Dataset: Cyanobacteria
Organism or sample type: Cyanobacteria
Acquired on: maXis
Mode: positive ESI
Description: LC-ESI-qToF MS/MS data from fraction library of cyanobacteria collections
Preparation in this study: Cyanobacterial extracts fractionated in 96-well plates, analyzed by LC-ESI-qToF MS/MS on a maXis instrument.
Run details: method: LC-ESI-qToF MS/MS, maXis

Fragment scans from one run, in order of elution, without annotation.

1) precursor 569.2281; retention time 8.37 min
peak_list = {569.229: 100, 362.928: 17, 226.952: 13, 177.113: 11, 191.088: 9, 430.915: 8, 520.184: 8, 155.032: 8, 213.082: 8, 163.109: 8, 172.137: 7, 357.954: 7, 158.965: 7, 242.926: 7, 288.923: 7, 473.324: 7, 189.079: 7, 310.909: 7, 405.202: 7, 525.135: 7, 384.036: 7, 182.111: 6}

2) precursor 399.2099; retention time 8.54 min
peak_list = {399.212: 100, 270.319: 11, 248.159: 11, 205.205: 10, 271.210: 10, 153.165: 9, 156.135: 9, 385.219: 9, 107.086: 8, 356.924: 8, 369.325: 8, 158.965: 8, 226.953: 8, 197.133: 8, 382.365: 8, 191.151: 7, 261.151: 7, 300.143: 7, 397.178: 7, 325.169: 7, 397.243: 7, 169.075: 7}

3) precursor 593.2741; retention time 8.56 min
peak_list = {593.275: 100, 533.251: 26, 534.257: 13, 462.242: 9, 591.313: 9, 447.229: 8, 505.209: 8, 535.255: 7, 487.242: 7, 525.286: 7, 188.068: 6, 226.965: 5, 448.216: 5, 575.274: 5, 506.216: 5, 519.236: 5, 565.280: 5, 488.253: 5, 504.253: 5, 591.368: 5, 591.408: 5, 213.039: 4}

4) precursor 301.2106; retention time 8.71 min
peak_list = {301.210: 100, 258.251: 32, 257.248: 19, 239.239: 9, 259.256: 8, 240.239: 8, 276.264: 6, 171.004: 5, 275.266: 5, 258.204: 5, 277.271: 5, 299.244: 5, 220.210: 5, 283.173: 5, 278.263: 4, 159.141: 4, 219.195: 4, 196.178: 4, 166.164: 4, 98.104: 4, 204.175: 4, 265.177: 4}

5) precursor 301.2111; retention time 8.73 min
peak_list = {301.211: 100, 258.251: 46, 257.248: 19, 240.238: 11, 276.261: 8, 275.257: 5, 138.136: 5, 259.255: 5, 239.238: 4, 241.242: 2, 103.075: 2, 258.213: 2, 109.099: 2}

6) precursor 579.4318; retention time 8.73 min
peak_list = {301.210: 100, 579.433: 88, 302.215: 22, 577.356: 6, 144.096: 5, 334.093: 4, 336.266: 4, 366.233: 4}

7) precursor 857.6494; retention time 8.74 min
peak_list = {301.210: 100, 857.651: 29, 302.212: 20, 310.190: 7, 566.308: 6, 854.647: 6, 466.525: 6, 468.096: 5, 303.223: 5, 579.430: 5, 176.034: 5, 413.290: 5, 427.289: 5, 512.141: 5, 515.258: 5, 175.098: 5, 580.479: 5, 297.168: 4, 606.386: 4, 286.318: 4, 583.230: 4, 717.244: 4}

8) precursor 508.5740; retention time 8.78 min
peak_list = {508.580: 100, 505.320: 18, 239.236: 17, 257.250: 17, 109.100: 15, 179.180: 14, 437.278: 14, 439.198: 14, 229.101: 13, 284.298: 13, 468.307: 13, 489.232: 12, 145.005: 12, 335.204: 11, 464.117: 11, 369.191: 11, 372.160: 11, 506.386: 11, 393.245: 10, 214.074: 10, 184.888: 10, 285.295: 9}

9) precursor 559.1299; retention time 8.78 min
peak_list = {301.210: 100, 559.133: 14, 302.212: 12}

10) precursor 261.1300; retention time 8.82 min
peak_list = {261.131: 100, 259.285: 11, 197.152: 9, 259.132: 7, 202.115: 7, 186.078: 6, 150.900: 6, 219.059: 6, 259.103: 6, 101.001: 5, 200.971: 5, 189.857: 5}

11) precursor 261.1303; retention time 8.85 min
peak_list = {261.130: 100, 259.138: 9, 259.280: 7, 259.109: 7, 235.773: 7, 198.866: 6}

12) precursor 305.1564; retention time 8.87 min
peak_list = {305.156: 100, 303.109: 11, 276.900: 8, 270.885: 8, 245.888: 7, 244.931: 6, 244.844: 6, 225.169: 6, 172.984: 6, 136.955: 5, 273.032: 5, 303.188: 5}

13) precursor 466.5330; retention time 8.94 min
peak_list = {466.535: 100, 463.783: 13, 431.301: 8, 379.219: 8, 463.288: 7, 127.116: 7, 329.042: 6, 425.226: 6, 395.299: 6, 423.832: 5, 245.938: 5, 123.041: 5, 253.042: 5, 283.170: 5, 192.944: 5, 401.261: 5, 457.201: 5, 370.220: 5, 261.920: 5, 265.974: 5, 420.809: 4, 464.305: 4}

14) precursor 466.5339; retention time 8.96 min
peak_list = {466.532: 100, 463.778: 11, 265.963: 9, 385.188: 8, 250.154: 7, 121.064: 6, 146.112: 6, 184.943: 6, 329.252: 6, 434.319: 6, 266.156: 6, 376.751: 5, 464.170: 5, 242.281: 5, 307.117: 5, 463.270: 5, 311.956: 5, 228.205: 5, 254.148: 5, 330.170: 5, 449.223: 5, 103.059: 5}

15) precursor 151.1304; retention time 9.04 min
peak_list = {135.105: 100, 151.133: 23, 134.096: 16, 107.072: 14, 120.085: 9, 134.997: 9, 103.055: 8, 94.064: 8, 136.104: 7, 136.123: 7, 72.000: 7, 137.107: 6, 121.089: 5}

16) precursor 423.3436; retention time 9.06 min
peak_list = {423.345: 100, 288.920: 9, 402.690: 9, 341.236: 8, 421.313: 8, 325.244: 7, 301.098: 7, 151.032: 7, 194.992: 6, 295.191: 6, 149.132: 6, 221.923: 6, 420.242: 6, 419.243: 6, 409.359: 5, 123.114: 5, 165.095: 5, 331.212: 5, 420.279: 5, 420.356: 5, 337.131: 5, 220.938: 3}

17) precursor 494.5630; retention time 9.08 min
peak_list = {494.564: 100, 288.922: 27, 492.550: 22, 226.950: 18, 457.121: 18, 149.028: 12, 492.807: 11, 430.772: 11, 492.882: 11, 409.887: 11, 220.934: 10, 492.303: 10, 291.177: 10, 232.130: 10, 383.311: 10, 423.338: 10, 463.281: 10, 221.135: 9, 362.929: 9, 183.177: 9, 359.228: 9, 242.291: 8}

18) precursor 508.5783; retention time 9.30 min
peak_list = {508.581: 100, 306.895: 10, 170.068: 9, 331.009: 9, 141.062: 8, 256.261: 8, 284.292: 8, 127.042: 8, 506.363: 8, 220.934: 7, 381.183: 7, 286.307: 7, 495.390: 7, 226.956: 7, 505.819: 7, 289.692: 6, 495.785: 6, 284.327: 6, 461.296: 6, 481.264: 6, 175.030: 6, 506.553: 6}

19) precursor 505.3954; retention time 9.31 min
peak_list = {256.260: 100, 284.289: 78, 129.991: 63, 457.282: 62, 284.331: 59, 287.143: 57, 256.295: 55, 135.010: 51, 503.290: 50, 503.329: 49, 354.240: 47, 341.303: 46, 439.328: 45, 441.148: 45, 490.301: 45, 147.959: 43, 395.866: 43, 405.270: 42, 226.947: 41, 228.076: 40, 464.254: 40, 321.855: 39}

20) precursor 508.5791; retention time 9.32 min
peak_list = {508.578: 100, 442.156: 8, 284.294: 8, 430.359: 7, 381.300: 6, 487.409: 6, 138.996: 6, 381.191: 6, 155.065: 5, 469.781: 5, 256.263: 5, 365.114: 5, 382.303: 5, 441.759: 5, 445.242: 5, 302.025: 5, 265.099: 5, 284.336: 5, 399.195: 5, 226.950: 5, 281.095: 5, 302.984: 5}

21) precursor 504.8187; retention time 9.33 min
peak_list = {363.226: 100, 402.223: 100, 155.070: 96, 481.382: 89, 320.859: 84, 359.228: 84, 306.033: 82, 420.291: 82, 218.212: 80, 364.168: 80, 225.121: 78, 457.274: 78, 501.044: 78, 347.166: 76, 398.229: 76, 479.750: 76, 501.290: 73, 433.254: 71, 437.247: 71, 415.247: 69, 214.069: 65, 439.313: 55}

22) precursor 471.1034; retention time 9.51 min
peak_list = {471.105: 100, 172.113: 42, 469.290: 24, 268.023: 11, 116.057: 7, 159.013: 7, 468.517: 6, 243.948: 6, 468.802: 6, 469.427: 6, 286.048: 5, 425.267: 5, 189.014: 5, 265.961: 5, 469.508: 5, 288.038: 5, 268.969: 5, 415.267: 4, 469.384: 4, 359.872: 3}

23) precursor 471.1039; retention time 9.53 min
peak_list = {471.105: 100, 172.115: 28, 116.053: 14, 469.294: 10, 128.146: 7, 265.962: 7, 286.037: 4, 181.122: 4, 114.035: 3, 268.026: 3, 287.015: 3, 340.263: 3, 208.081: 3, 133.084: 3, 468.316: 3, 339.159: 3, 467.778: 3, 174.109: 3, 468.540: 3, 413.837: 3, 385.228: 3, 395.229: 3}

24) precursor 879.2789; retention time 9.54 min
peak_list = {471.105: 100, 473.103: 45, 472.107: 25, 172.115: 18, 474.109: 13, 475.096: 6, 476.087: 4}

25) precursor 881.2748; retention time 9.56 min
peak_list = {471.103: 100, 473.101: 54, 472.109: 24, 172.117: 17, 474.101: 16, 475.097: 14, 226.949: 6, 265.962: 5, 175.001: 5, 320.878: 5, 472.918: 4, 128.148: 4, 286.032: 4, 174.108: 4, 203.061: 4, 252.878: 4, 456.329: 4, 470.864: 4, 300.919: 4}

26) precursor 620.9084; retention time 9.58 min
peak_list = {620.915: 100, 617.453: 39, 619.372: 36, 467.527: 32, 572.870: 32, 617.925: 31, 328.263: 25, 618.426: 25, 159.970: 25, 207.097: 24, 383.802: 24, 576.262: 24, 226.951: 23, 349.279: 23, 617.414: 23, 263.126: 23, 353.267: 23, 413.869: 22, 553.778: 22, 585.390: 22, 586.358: 21, 279.885: 21}

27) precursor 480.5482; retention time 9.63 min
peak_list = {480.551: 100, 256.296: 6, 477.264: 5, 242.293: 4, 146.912: 4, 345.906: 4, 429.294: 3, 291.231: 3, 463.414: 3, 199.146: 3, 380.320: 3, 184.888: 3, 192.952: 3, 271.180: 3, 478.086: 3, 289.684: 3, 226.129: 3, 478.330: 3, 478.238: 3, 475.027: 3, 155.881: 3, 325.273: 3}

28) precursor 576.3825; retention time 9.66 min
peak_list = {576.382: 100, 573.369: 27, 565.385: 22, 573.445: 18, 306.904: 16, 439.766: 16, 373.174: 14, 573.923: 14, 363.173: 13, 89.070: 12, 226.959: 12, 540.353: 12, 572.371: 12, 188.104: 12, 338.338: 12, 565.884: 12, 421.348: 11, 361.139: 11, 492.356: 11, 165.090: 11, 562.906: 11, 509.990: 10}

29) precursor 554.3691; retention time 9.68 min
peak_list = {554.370: 100, 551.356: 43, 552.351: 31, 551.630: 21, 551.896: 17, 129.987: 15, 209.121: 13, 155.099: 12, 215.098: 11, 111.129: 10, 352.127: 10, 513.858: 10, 404.485: 10, 217.078: 9, 281.900: 9, 499.901: 9, 420.882: 9, 552.486: 9, 158.968: 9, 430.933: 9, 441.295: 9, 551.504: 9}

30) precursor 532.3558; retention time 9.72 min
peak_list = {530.525: 100, 532.358: 60, 521.361: 28, 529.314: 26, 529.822: 20, 465.216: 17, 530.384: 15, 226.958: 14, 529.880: 13, 522.369: 11, 395.751: 10, 529.389: 10, 508.777: 10, 528.968: 10, 430.913: 9, 507.284: 9, 471.802: 9, 363.173: 9, 408.285: 9, 133.089: 9, 285.130: 9, 289.282: 9}

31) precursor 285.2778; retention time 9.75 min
peak_list = {285.279: 100, 117.088: 22, 187.169: 20, 145.123: 16, 262.081: 12, 103.074: 12, 283.184: 11, 139.111: 11, 209.190: 11, 215.065: 11, 157.121: 11, 151.149: 11, 173.170: 11, 201.182: 10, 243.884: 10, 257.248: 10, 191.162: 10, 247.232: 10, 213.181: 9, 101.061: 9, 104.080: 9, 137.134: 9}

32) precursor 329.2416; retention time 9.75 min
peak_list = {329.243: 100, 286.279: 17, 285.279: 9, 148.186: 8, 126.100: 8, 214.127: 8, 145.977: 7, 167.827: 7, 232.864: 7, 287.288: 7, 286.324: 7, 327.246: 7, 287.123: 6, 125.134: 6, 268.258: 6, 309.307: 6, 283.170: 6, 295.280: 6, 326.340: 6, 248.221: 5, 305.253: 5, 327.212: 4}

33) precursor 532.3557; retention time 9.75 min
peak_list = {532.352: 100, 530.525: 72, 529.404: 20, 529.322: 19, 530.308: 14, 529.815: 14, 329.244: 13, 359.284: 12, 133.091: 12, 465.277: 11, 476.377: 11, 461.432: 10, 465.224: 10, 530.398: 10, 268.300: 10, 358.045: 10, 472.467: 10, 522.857: 9, 526.805: 9, 362.927: 9, 158.957: 9, 500.733: 9}

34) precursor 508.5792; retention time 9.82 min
peak_list = {508.580: 100, 499.860: 4, 442.338: 4, 254.148: 4, 475.327: 4, 499.357: 3, 373.217: 3, 471.102: 3, 188.106: 3, 284.295: 3, 499.438: 3, 285.304: 3, 368.121: 3, 381.210: 3, 286.334: 3, 130.125: 3, 326.351: 3, 475.288: 2, 227.190: 2, 324.337: 2, 406.798: 2, 144.142: 2}

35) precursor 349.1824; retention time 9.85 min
peak_list = {349.183: 100, 158.970: 11, 201.138: 10, 198.087: 9, 136.111: 9, 346.359: 8, 347.178: 8, 347.126: 7, 347.255: 7}

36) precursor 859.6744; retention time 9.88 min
peak_list = {441.333: 100, 442.338: 35, 443.331: 11, 859.666: 10, 441.390: 8, 158.964: 8, 362.924: 5, 495.006: 4, 436.958: 4, 430.926: 4}

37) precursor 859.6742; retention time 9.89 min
peak_list = {441.333: 100, 442.339: 30, 443.341: 10, 226.950: 8, 566.889: 8, 288.917: 6, 719.860: 5, 795.547: 5, 153.035: 4, 210.997: 4, 443.875: 4, 261.274: 4, 556.852: 4, 460.345: 4, 444.760: 4, 776.653: 4, 265.962: 4, 341.237: 4, 465.221: 4}

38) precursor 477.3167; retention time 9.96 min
peak_list = {477.316: 100, 116.055: 11, 418.157: 11, 372.257: 10, 272.010: 9, 294.147: 9, 307.191: 9, 459.281: 9, 153.056: 8, 444.302: 8, 475.488: 8, 459.341: 8, 252.875: 8, 325.877: 8, 475.120: 8, 344.162: 7, 475.784: 7, 475.285: 7, 474.338: 6}

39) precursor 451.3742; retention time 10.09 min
peak_list = {451.376: 100, 413.264: 63, 449.280: 14, 245.950: 12, 414.267: 11, 305.250: 10, 228.241: 9, 213.016: 9, 414.359: 9, 429.282: 8, 250.872: 8, 142.058: 8, 449.189: 8, 224.146: 7, 301.136: 7, 231.094: 7, 319.154: 7}

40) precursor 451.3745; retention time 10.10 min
peak_list = {451.374: 100, 413.266: 20, 414.268: 13, 382.311: 6, 449.181: 5, 449.282: 5, 117.051: 5, 191.091: 5, 393.225: 5, 155.010: 4, 210.121: 4, 448.759: 4, 158.965: 4, 227.958: 4, 434.369: 4, 391.278: 4, 294.863: 4, 339.852: 4, 139.106: 4, 381.290: 4, 387.132: 4, 413.340: 4}

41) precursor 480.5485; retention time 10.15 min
peak_list = {480.551: 100, 413.254: 6, 229.279: 5, 440.300: 5, 411.120: 4, 423.205: 4, 443.169: 4, 134.091: 4, 107.965: 4, 233.174: 4, 412.287: 4, 243.941: 3, 398.158: 3, 478.291: 3, 383.167: 3, 455.055: 3, 477.325: 3, 478.343: 3, 256.301: 3, 477.291: 3, 441.299: 2}

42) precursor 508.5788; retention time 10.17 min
peak_list = {508.579: 100, 256.261: 5, 226.954: 4, 421.218: 4, 506.570: 4, 306.894: 4, 264.931: 3, 284.321: 3, 144.077: 3, 284.294: 3, 175.958: 3, 489.807: 3, 505.336: 3, 172.109: 3, 320.873: 3, 396.674: 3, 270.322: 2, 158.963: 2, 243.945: 2, 346.814: 2, 171.063: 2, 500.342: 2}

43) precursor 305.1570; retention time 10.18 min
peak_list = {305.157: 100, 303.109: 10, 303.135: 9}

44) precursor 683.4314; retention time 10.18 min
peak_list = {683.434: 100, 226.953: 18, 232.995: 13, 429.245: 12, 431.942: 12, 601.911: 12, 625.118: 12, 585.294: 11, 613.336: 11, 635.586: 11, 158.964: 10, 283.258: 10, 381.428: 10, 619.404: 10, 681.509: 10, 332.173: 10, 601.335: 10, 479.328: 9, 438.236: 9, 122.094: 9, 243.941: 9, 393.107: 9}

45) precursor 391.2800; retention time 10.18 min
peak_list = {149.026: 100, 201.948: 78, 389.180: 73, 131.003: 62, 143.924: 55, 325.105: 53, 189.049: 49, 389.259: 49, 345.170: 44, 389.228: 44, 184.886: 43, 167.029: 41}

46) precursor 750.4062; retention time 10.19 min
peak_list = {709.377: 100, 710.386: 50, 711.376: 47, 712.386: 26, 226.952: 11, 713.409: 11, 747.855: 8, 693.354: 8, 243.295: 7, 402.834: 7, 353.162: 7, 524.802: 7, 294.942: 7, 683.100: 7, 683.371: 7, 293.215: 6, 375.246: 6, 495.559: 6, 748.854: 6, 255.976: 6, 282.956: 6, 584.307: 6}

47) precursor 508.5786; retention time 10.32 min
peak_list = {508.579: 100, 256.263: 7, 306.894: 5, 284.289: 3, 228.226: 3, 265.213: 3, 213.071: 3, 304.976: 3, 172.002: 3, 302.873: 3, 463.800: 3, 284.327: 3, 506.742: 3, 441.293: 3, 467.356: 3, 337.142: 3, 366.260: 3, 506.562: 3, 371.151: 3, 443.007: 3, 483.822: 3, 285.298: 2}

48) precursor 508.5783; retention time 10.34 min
peak_list = {508.580: 100, 506.560: 7, 371.164: 4, 437.237: 4, 256.266: 4, 284.297: 3, 285.293: 3, 226.948: 3, 503.833: 3, 188.101: 2, 302.208: 2, 441.265: 2, 442.282: 2, 467.349: 2, 506.300: 2, 441.332: 2, 471.104: 2, 314.852: 2, 459.212: 2, 494.894: 2, 254.282: 2, 381.195: 2}

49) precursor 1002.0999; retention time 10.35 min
peak_list = {494.564: 100, 495.566: 92, 226.951: 41, 362.931: 18, 456.831: 18, 496.579: 17, 350.124: 12, 683.064: 11, 420.891: 11, 306.897: 11, 228.956: 10, 272.197: 10, 522.597: 10, 657.288: 10, 294.940: 10, 651.921: 10, 719.799: 10, 362.048: 10, 652.836: 10, 465.228: 10, 468.358: 10, 730.787: 10}

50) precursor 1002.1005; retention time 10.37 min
peak_list = {494.564: 100, 495.570: 33, 467.348: 14, 362.932: 12, 226.954: 12, 864.772: 11, 508.539: 10, 480.568: 9, 496.574: 8, 456.850: 8, 560.859: 7, 405.915: 7, 207.908: 7, 470.303: 7, 158.964: 7, 494.672: 7, 531.117: 6, 689.377: 6, 252.881: 6, 626.811: 6, 466.530: 6, 793.806: 6}

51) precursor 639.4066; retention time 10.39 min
peak_list = {639.407: 100, 226.953: 25, 250.248: 17, 637.398: 13, 637.467: 13, 636.520: 12, 168.111: 11, 284.264: 10, 331.176: 10, 369.145: 10, 379.911: 10, 502.909: 10, 362.919: 10, 467.373: 10, 636.341: 10, 565.355: 10, 363.925: 10, 402.942: 9, 137.118: 9, 432.914: 9, 569.319: 9, 366.016: 9}

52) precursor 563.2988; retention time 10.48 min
peak_list = {563.302: 100, 226.951: 18, 430.911: 16, 535.286: 12, 158.965: 12, 362.925: 12, 535.272: 10, 561.402: 9, 461.230: 6, 560.585: 6, 435.253: 5, 449.220: 5, 536.295: 5, 518.258: 5, 447.222: 5, 529.317: 5, 227.175: 4, 294.324: 4, 252.878: 4, 173.078: 4, 226.986: 4, 489.268: 4}

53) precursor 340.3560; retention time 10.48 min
peak_list = {340.357: 100, 271.128: 5, 326.215: 5, 327.215: 4, 94.958: 4, 301.144: 4, 338.348: 4}

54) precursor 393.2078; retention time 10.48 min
peak_list = {393.210: 100, 226.955: 12, 345.841: 7, 256.968: 6, 167.032: 6, 143.829: 5, 158.965: 5, 247.129: 5, 391.228: 5, 376.168: 5, 323.131: 5, 391.194: 5, 170.027: 4, 172.117: 4}

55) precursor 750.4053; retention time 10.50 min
peak_list = {709.379: 100, 711.379: 58, 710.385: 47, 712.385: 20, 713.385: 7, 693.345: 6, 750.410: 4, 226.950: 4, 695.363: 4}

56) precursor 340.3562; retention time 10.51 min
peak_list = {340.355: 100, 160.132: 10, 190.906: 9, 296.009: 8, 323.173: 8, 338.330: 7, 201.036: 7, 215.089: 6, 217.064: 6, 325.266: 6, 315.188: 6, 298.318: 6}

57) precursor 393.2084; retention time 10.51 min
peak_list = {393.209: 100, 158.967: 10, 377.265: 7, 107.963: 7, 142.047: 7, 221.905: 7, 324.893: 7, 171.071: 6, 243.948: 6, 256.913: 6, 149.023: 6, 253.182: 6, 349.272: 6, 197.969: 5, 391.202: 5}

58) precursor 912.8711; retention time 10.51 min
peak_list = {494.565: 100, 495.568: 41, 496.568: 10, 226.950: 6, 362.924: 6, 265.964: 5, 522.592: 5, 497.566: 4}

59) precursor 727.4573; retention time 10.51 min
peak_list = {727.464: 100, 226.951: 20, 494.571: 14, 704.483: 11, 158.965: 11, 252.811: 11, 725.519: 10, 559.248: 9, 202.991: 9, 320.868: 9, 238.898: 8, 492.917: 8, 594.837: 8, 709.372: 8, 655.448: 8, 198.962: 8, 216.917: 8, 243.951: 8, 657.378: 8, 693.559: 8, 725.434: 8, 719.864: 7}

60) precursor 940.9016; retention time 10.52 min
peak_list = {522.595: 100, 523.601: 26, 226.951: 16, 524.603: 12, 430.922: 10, 494.556: 9, 265.962: 8, 158.963: 7, 495.569: 7, 872.873: 6, 522.757: 6, 336.934: 6, 520.569: 6, 522.404: 6, 621.833: 6, 315.884: 5, 442.998: 5, 803.807: 5, 202.254: 5, 362.924: 5, 439.282: 5, 518.562: 5}

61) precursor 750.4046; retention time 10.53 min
peak_list = {709.378: 100, 711.380: 51, 710.380: 45, 712.381: 22, 713.382: 4, 521.228: 4}

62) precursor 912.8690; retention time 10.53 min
peak_list = {494.564: 100, 495.565: 42, 496.570: 14, 226.949: 7, 497.580: 6}

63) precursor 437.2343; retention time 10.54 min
peak_list = {437.234: 100, 184.892: 16, 320.859: 15, 245.062: 9, 216.929: 9, 300.969: 9, 315.162: 8, 185.894: 8, 232.989: 8, 259.115: 7, 372.156: 7, 434.137: 7, 435.340: 7, 399.203: 7, 321.854: 7, 260.135: 7, 435.203: 6, 371.167: 6}
